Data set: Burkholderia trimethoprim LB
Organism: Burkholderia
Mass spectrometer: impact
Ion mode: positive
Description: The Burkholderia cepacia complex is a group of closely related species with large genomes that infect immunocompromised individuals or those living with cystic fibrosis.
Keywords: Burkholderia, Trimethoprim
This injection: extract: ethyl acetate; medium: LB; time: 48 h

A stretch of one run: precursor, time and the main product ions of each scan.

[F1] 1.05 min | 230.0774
* 70.065 5
* 85.039 4
* 113.106 12
* 125.070 29
* 141.102 11
* 153.102 6
* 181.096 100
* 182.099 9
* 211.107 20
* 230.077 26

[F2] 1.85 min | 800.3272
* 280.096 100
* 281.100 5
* 283.105 4
* 345.075 19
* 363.087 12
* 410.155 10
* 410.657 4
* 540.211 23
* 540.712 19
* 541.209 9
* 605.190 8

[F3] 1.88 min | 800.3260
* 280.096 100
* 281.099 7
* 345.076 17
* 363.086 10
* 410.154 10
* 410.656 4
* 540.214 21
* 540.713 14
* 541.212 9
* 605.192 6

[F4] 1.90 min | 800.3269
* 280.096 100
* 281.099 6
* 283.104 4
* 345.075 15
* 363.085 8
* 410.154 11
* 540.212 24
* 540.714 16
* 541.210 8
* 605.191 6

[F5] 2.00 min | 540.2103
* 280.096 21
* 283.104 100
* 284.107 10
* 299.070 8
* 317.080 10
* 335.092 10
* 345.077 15
* 363.087 7
* 410.153 5
* 410.656 4

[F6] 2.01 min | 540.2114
* 261.123 4
* 280.096 28
* 283.105 100
* 284.108 7
* 299.069 7
* 317.080 5
* 335.089 7
* 345.075 12
* 363.084 6
* 410.154 4

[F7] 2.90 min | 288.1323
* 81.045 4
* 110.058 8
* 123.065 52
* 130.064 11
* 187.097 4
* 201.112 7
* 202.121 5
* 215.091 4
* 229.107 20
* 230.116 36
* 232.095 4
* 233.102 16
* 245.103 50
* 247.118 10
* 257.103 32
* 258.112 5
* 261.097 100
* 275.113 63

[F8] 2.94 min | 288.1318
* 81.044 6
* 110.058 9
* 111.065 7
* 123.065 52
* 130.064 10
* 187.097 5
* 201.112 11
* 202.120 5
* 229.107 20
* 230.115 54
* 232.094 5
* 233.102 23
* 245.103 50
* 247.118 11
* 257.102 37
* 258.111 5
* 261.097 100
* 275.113 66

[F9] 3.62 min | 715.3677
* 84.960 3
* 249.090 5
* 267.102 6
* 285.112 7
* 295.096 83
* 296.099 11
* 313.108 100
* 314.111 14
* 331.117 65
* 332.121 8
* 505.233 66
* 506.238 18
* 523.245 30
* 524.247 7

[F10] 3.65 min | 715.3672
* 84.959 5
* 249.090 5
* 267.101 5
* 285.110 5
* 295.096 78
* 296.098 12
* 303.122 3
* 313.107 100
* 314.111 12
* 331.118 65
* 332.120 9
* 505.233 61
* 506.238 18
* 523.244 30
* 524.247 8

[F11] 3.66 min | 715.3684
* 84.959 6
* 249.091 4
* 267.101 5
* 285.111 4
* 295.097 83
* 296.100 10
* 303.124 3
* 313.107 100
* 314.110 11
* 331.118 59
* 332.121 7
* 505.234 65
* 506.237 18
* 507.239 3
* 523.245 25
* 524.249 6

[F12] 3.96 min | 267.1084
* 138.057 3
* 247.110 5
* 256.114 15
* 267.109 100

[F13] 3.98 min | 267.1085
* 247.108 6
* 256.114 15
* 256.616 5
* 267.109 100

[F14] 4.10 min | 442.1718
* 197.129 4
* 198.051 100
* 199.054 13
* 199.128 7
* 233.124 15
* 245.127 8
* 267.109 73
* 268.113 10

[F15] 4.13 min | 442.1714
* 197.128 5
* 198.051 100
* 199.054 10
* 199.129 7
* 233.126 9
* 245.128 16
* 267.110 78
* 268.112 10

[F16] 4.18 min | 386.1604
* 91.053 5
* 120.080 9
* 176.070 7
* 245.128 10
* 264.101 100
* 283.076 12
* 301.087 14
* 319.094 7

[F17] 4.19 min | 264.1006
* 70.063 5
* 91.055 8
* 120.080 8
* 142.040 4
* 154.072 5
* 160.051 9
* 169.057 7
* 199.061 8
* 219.089 8
* 245.127 6
* 264.102 100

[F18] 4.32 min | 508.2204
* 264.101 40
* 265.105 4
* 267.109 100
* 268.113 4

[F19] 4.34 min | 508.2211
* 264.101 34
* 265.105 3
* 267.109 100
* 268.112 5
* 386.163 5

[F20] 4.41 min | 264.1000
* 91.053 11
* 118.039 7
* 120.080 6
* 138.056 9
* 151.045 5
* 160.050 11
* 169.056 9
* 199.063 9
* 264.101 100

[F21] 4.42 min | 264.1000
* 70.065 9
* 91.053 13
* 118.040 6
* 120.080 7
* 129.051 6
* 138.056 6
* 154.074 7
* 160.050 9
* 169.056 11
* 199.062 7
* 245.127 9
* 264.101 100

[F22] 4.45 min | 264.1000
* 70.065 7
* 91.053 6
* 120.081 7
* 136.005 4
* 138.057 7
* 160.051 12
* 169.056 7
* 190.057 5
* 199.063 8
* 264.101 100

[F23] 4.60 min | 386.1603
* 120.080 7
* 140.067 4
* 160.052 3
* 245.127 8
* 264.101 100
* 265.103 5
* 283.075 15
* 301.085 10
* 319.095 5

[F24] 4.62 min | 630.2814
* 245.127 3
* 264.101 100
* 265.104 8
* 386.161 26
* 386.663 12
* 387.163 4
* 389.169 3

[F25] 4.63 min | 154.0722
* 70.064 44
* 97.075 6
* 125.070 5
* 154.073 100

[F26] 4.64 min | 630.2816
* 245.127 3
* 264.101 100
* 265.104 7
* 386.161 27
* 386.663 14
* 387.164 4
* 389.169 3

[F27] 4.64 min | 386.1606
* 120.079 8
* 154.072 3
* 245.127 6
* 264.101 100
* 265.104 9
* 283.074 15
* 301.086 13
* 319.096 8

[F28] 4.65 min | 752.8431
* 264.100 100
* 265.104 6
* 386.161 15
* 386.663 7
* 508.221 18
* 508.723 9
* 509.225 3

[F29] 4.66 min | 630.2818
* 245.127 4
* 264.101 100
* 265.104 6
* 386.162 22
* 386.663 9

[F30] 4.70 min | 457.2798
* 70.064 9
* 120.079 14
* 154.072 3
* 211.142 4
* 213.159 7
* 217.133 4
* 245.127 100
* 246.130 14

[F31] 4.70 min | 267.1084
* 130.065 3
* 134.045 11
* 165.021 4
* 182.049 43
* 183.051 5
* 184.046 3
* 248.094 3
* 257.122 2
* 267.109 100

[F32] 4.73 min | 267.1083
* 134.045 30
* 165.022 11
* 182.049 94
* 183.051 7
* 184.045 3
* 248.095 8
* 257.123 4
* 267.110 100

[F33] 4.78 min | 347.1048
* 96.053 2
* 139.083 14
* 196.093 3
* 347.106 100

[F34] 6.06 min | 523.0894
* 120.080 4
* 261.159 11
* 262.163 4
* 273.038 100
* 274.042 11
* 275.036 19

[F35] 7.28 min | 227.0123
* 130.064 36
* 144.043 16
* 144.080 35
* 155.059 25
* 156.067 55
* 157.075 59
* 164.025 67
* 165.029 9
* 166.022 16
* 172.075 12
* 173.083 100
* 174.086 10
* 184.075 48
* 191.036 44
* 192.044 33
* 193.035 9
* 198.090 20
* 227.013 45

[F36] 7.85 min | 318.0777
* 282.102 11
* 283.109 20
* 284.113 3
* 318.079 100

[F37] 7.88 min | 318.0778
* 282.102 14
* 283.110 19
* 284.113 4
* 318.078 100

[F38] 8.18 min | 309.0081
* 86.005 3
* 132.010 6
* 178.005 100
* 179.008 7
* 180.002 22
* 182.081 5
* 309.009 12

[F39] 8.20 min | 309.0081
* 86.005 4
* 132.011 5
* 178.005 100
* 179.008 6
* 180.001 23
* 309.009 13

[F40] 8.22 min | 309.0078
* 86.006 5
* 132.009 4
* 178.005 100
* 179.007 9
* 180.001 25
* 309.008 12

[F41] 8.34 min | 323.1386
* 84.959 5
* 111.984 4
* 120.043 6
* 144.080 4
* 162.054 4
* 167.059 17
* 170.059 6
* 178.004 5
* 185.070 12
* 188.044 3
* 188.070 100
* 189.073 11
* 195.056 4
* 202.085 11
* 230.080 10
* 263.079 6

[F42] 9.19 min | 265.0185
* 88.021 6
* 178.005 100
* 179.008 8
* 180.002 28
* 265.019 13

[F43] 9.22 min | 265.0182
* 88.020 7
* 150.009 4
* 178.005 100
* 179.008 12
* 180.002 27
* 265.019 8

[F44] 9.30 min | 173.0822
* 117.069 6
* 118.064 6
* 130.064 21
* 143.071 12
* 144.079 93
* 145.084 11
* 173.082 100

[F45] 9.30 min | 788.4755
* 278.150 100
* 279.153 17
* 296.161 5
* 533.311 15
* 534.315 5

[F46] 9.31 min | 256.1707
* 118.064 3
* 130.064 6
* 144.080 25
* 145.086 7
* 158.059 2
* 172.074 10
* 173.084 55
* 174.086 20
* 184.074 30
* 185.078 5
* 186.090 16
* 187.096 5
* 198.090 24
* 199.095 7
* 200.105 6
* 212.106 8
* 213.112 2
* 256.169 100

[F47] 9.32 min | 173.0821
* 115.054 4
* 117.069 6
* 118.064 4
* 130.064 22
* 131.067 3
* 143.072 10
* 144.079 100
* 145.084 13
* 173.082 97

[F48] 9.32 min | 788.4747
* 278.150 100
* 279.153 17
* 296.161 5
* 533.312 15
* 534.315 6

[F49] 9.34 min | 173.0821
* 77.038 3
* 91.053 3
* 103.053 4
* 115.053 3
* 117.069 6
* 118.064 5
* 130.064 19
* 143.072 6
* 144.080 97
* 145.084 13
* 158.059 3
* 173.082 100

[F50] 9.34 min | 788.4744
* 278.150 100
* 279.153 17
* 296.161 5
* 533.311 15
* 534.315 6

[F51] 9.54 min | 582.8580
* 376.260 5
* 395.232 100
* 395.734 45
* 396.235 11
* 404.238 59
* 404.740 28
* 405.241 9
* 582.857 69

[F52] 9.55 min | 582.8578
* 376.258 5
* 395.232 100
* 395.734 49
* 396.235 15
* 404.238 55
* 404.739 29
* 405.241 9
* 582.858 68

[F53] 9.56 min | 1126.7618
* 376.259 100
* 377.263 19
* 394.271 3
* 751.510 25
* 752.514 11

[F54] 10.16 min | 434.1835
* 107.084 7
* 119.085 100
* 120.089 17
* 135.079 27
* 144.025 8
* 153.031 9
* 166.038 11
* 300.111 22
* 367.148 34
* 415.209 15
* 434.186 17

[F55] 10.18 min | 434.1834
* 107.085 13
* 119.085 100
* 120.088 16
* 135.080 28
* 300.111 34
* 367.148 32
* 434.183 17

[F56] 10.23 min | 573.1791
* 83.048 5
* 91.054 28
* 119.085 100
* 120.088 9
* 337.020 4
* 377.056 13
* 455.103 10
* 495.133 8
* 573.179 44

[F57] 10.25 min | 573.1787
* 83.049 5
* 91.054 29
* 119.085 100
* 120.088 10
* 260.992 5
* 377.055 14
* 455.102 10
* 476.311 3
* 495.135 8
* 573.180 45

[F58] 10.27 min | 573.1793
* 83.049 4
* 91.054 25
* 119.085 100
* 120.088 11
* 163.015 4
* 377.054 14
* 455.099 9
* 495.134 7
* 573.178 51

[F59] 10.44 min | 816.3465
* 70.064 44
* 229.154 52
* 255.112 20
* 283.107 100
* 284.110 13
* 309.079 26
* 337.074 64
* 338.076 13
* 339.071 18
* 378.136 61
* 379.140 13
* 380.134 15
* 383.229 26
* 406.132 52
* 407.135 13
* 408.130 14
* 434.128 13
* 816.346 88

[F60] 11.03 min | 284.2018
* 118.064 2
* 130.064 3
* 144.080 15
* 145.086 4
* 172.075 7
* 173.084 49
* 174.087 19
* 184.075 19
* 185.079 3
* 186.090 17
* 187.097 6
* 198.090 16
* 199.096 5
* 200.106 6
* 212.106 6
* 213.112 2
* 214.121 2
* 284.202 100

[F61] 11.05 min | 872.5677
* 306.182 100
* 307.186 20
* 324.193 5
* 589.375 20
* 590.378 8

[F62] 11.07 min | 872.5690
* 306.182 100
* 307.185 21
* 324.193 5
* 589.376 19
* 590.379 8

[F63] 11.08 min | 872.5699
* 306.182 100
* 307.185 19
* 324.193 5
* 589.375 18
* 590.379 7

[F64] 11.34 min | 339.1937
* 95.084 98
* 120.080 83
* 155.142 87
* 166.085 100
* 210.116 85
* 228.126 92
* 262.127 44
* 314.180 77
* 332.190 43

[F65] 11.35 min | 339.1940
* 85.101 43
* 95.085 67
* 155.142 100
* 166.085 63
* 210.115 60
* 228.126 69
* 314.176 49

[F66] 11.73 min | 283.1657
* 144.080 10
* 172.075 4
* 173.083 100
* 174.088 12
* 184.075 11
* 186.091 18
* 187.098 4
* 198.090 8
* 199.098 4
* 200.107 5
* 212.107 3
* 283.168 4

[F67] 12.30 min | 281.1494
* 144.080 4
* 173.083 19
* 281.150 100

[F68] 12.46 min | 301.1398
* 173.083 20
* 174.088 2
* 186.090 7
* 187.097 3
* 301.140 100

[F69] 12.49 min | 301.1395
* 131.037 1
* 160.990 1
* 173.083 4
* 174.086 1
* 186.091 1
* 235.065 1
* 261.042 1
* 279.052 1
* 301.140 100

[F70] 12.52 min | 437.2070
* 149.023 9
* 177.001 11
* 186.006 13
* 195.012 26
* 204.017 11
* 204.980 19
* 217.052 10
* 222.991 13
* 235.064 14
* 251.075 9
* 253.074 11
* 261.043 35
* 279.054 30
* 279.106 23
* 297.064 32
* 298.132 30
* 307.137 70
* 437.207 100

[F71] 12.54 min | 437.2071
* 167.996 10
* 177.001 11
* 186.006 12
* 195.012 20
* 204.980 20
* 217.053 16
* 222.991 15
* 235.064 15
* 251.074 11
* 253.074 11
* 261.043 37
* 270.101 9
* 279.054 34
* 279.106 23
* 297.064 26
* 298.132 38
* 307.137 78
* 437.208 100

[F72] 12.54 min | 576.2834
* 223.043 3
* 251.075 5
* 279.106 3
* 301.140 100
* 302.144 10
* 307.138 4
* 437.208 23
* 437.710 12
* 438.211 4

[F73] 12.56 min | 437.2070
* 149.023 11
* 167.996 14
* 177.001 16
* 186.007 20
* 195.012 23
* 204.980 30
* 217.053 20
* 222.991 19
* 235.064 22
* 253.074 14
* 261.042 48
* 270.101 12
* 279.054 43
* 279.106 24
* 297.064 36
* 298.132 38
* 307.137 76
* 437.208 100

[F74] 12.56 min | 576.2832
* 223.043 3
* 251.075 5
* 301.140 100
* 302.144 9
* 307.137 3
* 437.207 21
* 437.709 10
* 438.211 3
